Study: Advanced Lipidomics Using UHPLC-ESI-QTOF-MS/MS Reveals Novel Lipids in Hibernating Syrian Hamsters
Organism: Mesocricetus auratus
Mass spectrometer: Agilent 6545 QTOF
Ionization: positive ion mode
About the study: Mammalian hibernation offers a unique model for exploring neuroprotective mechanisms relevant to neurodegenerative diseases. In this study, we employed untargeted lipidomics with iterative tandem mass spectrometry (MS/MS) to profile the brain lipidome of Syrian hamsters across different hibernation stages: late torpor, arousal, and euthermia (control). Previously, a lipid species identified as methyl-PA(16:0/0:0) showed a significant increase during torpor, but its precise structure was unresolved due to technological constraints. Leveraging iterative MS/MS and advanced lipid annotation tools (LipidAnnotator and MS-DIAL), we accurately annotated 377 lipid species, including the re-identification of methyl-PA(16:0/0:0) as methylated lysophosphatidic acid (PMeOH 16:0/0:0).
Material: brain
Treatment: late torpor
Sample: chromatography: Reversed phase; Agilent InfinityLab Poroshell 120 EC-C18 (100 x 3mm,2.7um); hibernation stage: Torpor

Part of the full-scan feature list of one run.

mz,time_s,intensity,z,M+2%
104.107,6,7.5e3,-,-
363.151,40,1.0e4,-,-
327.080,41,6.7e4,1,-
305.098,41,4.5e4,-,-
148.060,42,1.2e5,1,-
292.103,42,3.4e4,-,-
282.118,42,2.4e4,-,-
275.053,42,1.4e4,-,-
196.061,42,6.8e3,-,-
130.050,43,3.3e5,1,-
162.113,43,1.6e5,-,-
211.069,43,6.2e4,-,-
102.055,43,4.8e4,-,-
104.071,43,1.8e4,-,-
147.076,43,1.8e4,-,-
248.113,43,1.6e4,-,-
129.066,43,1.2e4,-,-
134.045,43,9.4e3,-,-
113.000,43,7.7e3,-,-
132.077,44,8.5e5,1,-
564.359,44,4.1e4,1,-
126.022,44,3.9e4,-,-
608.385,44,3.9e4,1,-
652.412,44,3.4e4,1,-
520.333,44,3.3e4,-,-
696.438,44,2.8e4,1,-
160.133,44,8.2e3,-,-
146.117,44,6.9e3,-,-
104.108,45,6.5e6,1,-
134.118,45,8.7e4,-,-
541.262,45,7.4e4,1,-
497.236,45,6.9e4,1,11
221.186,45,6.6e4,1,-
585.289,45,6.4e4,1,-
453.210,45,6.3e4,1,9
629.315,45,5.4e4,1,-
409.184,45,5.4e4,1,8
673.341,45,3.8e4,-,-
170.033,45,3.7e4,-,-
365.157,45,3.3e4,1,-
717.367,45,2.4e4,-,-
476.307,45,2.3e4,-,-
432.281,45,1.7e4,-,-
162.149,45,1.6e4,-,-
102.092,45,1.5e4,-,-
114.066,45,1.2e4,-,-
388.254,45,1.1e4,1,-
207.014,45,1.0e4,-,-
201.934,45,7.7e3,-,-
191.040,45,6.9e3,-,-
137.046,46,5.1e4,1,-
156.042,46,1.6e4,-,-
321.131,46,1.6e4,-,-
136.940,46,1.3e4,-,-
116.071,46,9.5e3,-,-
222.988,46,8.8e3,-,-
277.105,46,6.9e3,-,-
123.055,47,2.4e4,-,-
216.159,48,9.8e3,-,-
202.180,48,7.8e3,-,-
252.160,48,7.1e3,-,-
120.081,49,1.2e4,-,-
291.145,49,7.6e3,-,-
331.117,50,4.5e4,1,-
293.161,50,4.0e4,1,-
351.214,50,3.5e4,1,-
333.130,50,9.5e3,-,-
295.176,50,8.2e3,-,-
353.229,50,7.9e3,-,-
215.139,51,1.5e4,-,-
184.073,52,5.0e4,1,-
217.155,52,1.3e4,-,-
303.192,52,8.9e3,-,-
309.192,52,7.5e3,-,-
347.147,52,7.0e3,-,-
407.183,53,7.7e3,1,23
316.212,53,6.9e3,-,-
367.246,53,6.4e3,1,-
231.170,55,9.1e3,-,-
441.296,56,7.1e3,1,-
439.279,58,8.1e3,1,-
455.275,59,6.9e3,1,-
175.119,61,5.2e4,-,-
473.266,64,1.8e6,1,4
415.212,64,2.3e5,1,4
432.239,64,9.9e4,1,4
119.090,64,2.7e4,-,-
489.296,64,9.7e3,1,-
281.138,64,6.7e3,1,-
387.285,68,9.7e3,1,-
371.290,69,1.2e4,1,-
554.345,72,1.1e4,1,8
512.298,72,9.1e3,1,7
148.097,72,7.0e3,-,-
538.350,73,1.4e4,1,7
478.293,73,7.7e3,1,8
494.288,73,7.7e3,1,-
536.334,73,7.5e3,1,-
371.290,76,1.0e4,-,-
391.270,80,9.8e3,1,13
449.323,80,6.4e3,1,-
297.242,82,2.1e4,1,3
355.295,82,1.7e4,1,-
279.232,82,1.7e4,1,-
319.225,82,9.0e3,1,-
362.290,85,6.6e3,1,-
417.286,87,1.7e4,1,-
475.339,87,1.1e4,1,8
385.306,87,9.3e3,1,-
244.263,89,9.2e3,1,-
453.343,89,6.8e3,-,-
222.112,91,3.2e4,-,-
225.131,93,9.0e3,1,-
227.175,93,8.3e3,1,-
118.087,96,4.1e5,-,-
304.286,98,1.6e4,-,-
596.355,98,1.1e4,1,10
340.259,98,1.1e4,-,-
684.407,100,7.5e3,1,-
224.128,101,6.4e4,-,-
652.382,101,6.9e3,1,19
666.397,102,6.3e3,1,22
431.348,103,1.7e4,1,-
355.284,103,8.2e3,1,-
491.384,107,2.2e4,1,6
596.356,108,4.7e4,1,6
610.372,111,1.0e5,1,6
433.331,111,9.0e3,1,-
668.424,111,7.0e3,1,-
632.353,111,6.3e3,1,-
419.301,114,1.1e4,1,5
477.355,114,7.5e3,1,-
652.418,114,7.4e3,1,10
128.107,115,6.3e3,-,-
494.324,117,2.0e4,1,7
622.371,117,1.0e4,1,-
554.309,118,1.4e4,1,-
568.325,118,1.0e4,1,7
638.402,119,1.2e4,1,8
315.264,120,4.0e4,1,2
636.387,120,1.6e4,1,-
194.118,121,7.5e3,-,-
666.433,123,9.9e3,1,12
491.384,124,1.6e4,1,5
288.290,125,7.7e4,1,2
652.418,125,2.1e4,1,8
568.339,125,6.8e3,1,-
433.329,127,1.5e4,1,5
465.355,128,4.7e4,1,4
407.301,128,3.1e4,1,-
544.339,129,1.5e4,1,6
526.292,130,6.9e3,1,-
342.300,131,7.8e4,1,3
626.330,131,1.5e4,1,7
666.434,132,2.8e4,1,9
341.280,133,3.1e4,-,-
520.339,133,6.7e3,1,-
502.292,135,9.2e3,1,-
922.010,138,3.6e4,-,-
580.361,138,6.8e3,1,-
433.317,139,3.9e4,1,4
459.344,139,1.5e4,1,-
491.371,140,6.8e4,1,5
473.373,141,1.6e4,1,8
415.321,142,6.3e3,1,-
368.316,143,7.6e4,1,3
496.340,144,1.8e5,1,4
400.342,144,2.6e4,1,-
505.399,144,1.3e4,1,-
518.322,144,7.8e3,1,-
554.393,144,6.5e3,1,-
923.012,146,6.8e3,-,-
329.280,149,9.1e4,1,2
288.290,150,8.3e4,1,2
454.293,150,1.2e4,1,-
580.361,152,4.1e4,1,14
594.377,154,5.6e4,1,8
522.356,155,1.1e5,1,5
426.358,155,1.9e4,1,-
580.408,155,1.0e4,1,-
496.341,156,1.4e6,1,3
554.393,156,1.3e5,1,4
518.322,156,9.0e4,1,5
104.107,156,1.2e4,-,-
544.338,156,7.1e3,1,-
578.356,156,6.8e3,1,-
624.387,157,3.0e4,1,9
538.314,157,6.9e3,1,-
714.433,158,7.3e3,1,-
480.309,161,1.2e5,1,4
638.403,161,5.8e4,1,7
502.290,161,1.8e4,1,-
696.455,161,1.1e4,1,10
660.385,161,7.0e3,1,-
454.293,162,6.1e4,1,4
620.392,162,1.3e4,1,-
476.275,162,9.8e3,1,-
606.376,162,9.3e3,1,-
355.296,163,8.3e4,1,3
522.356,166,4.8e5,1,4
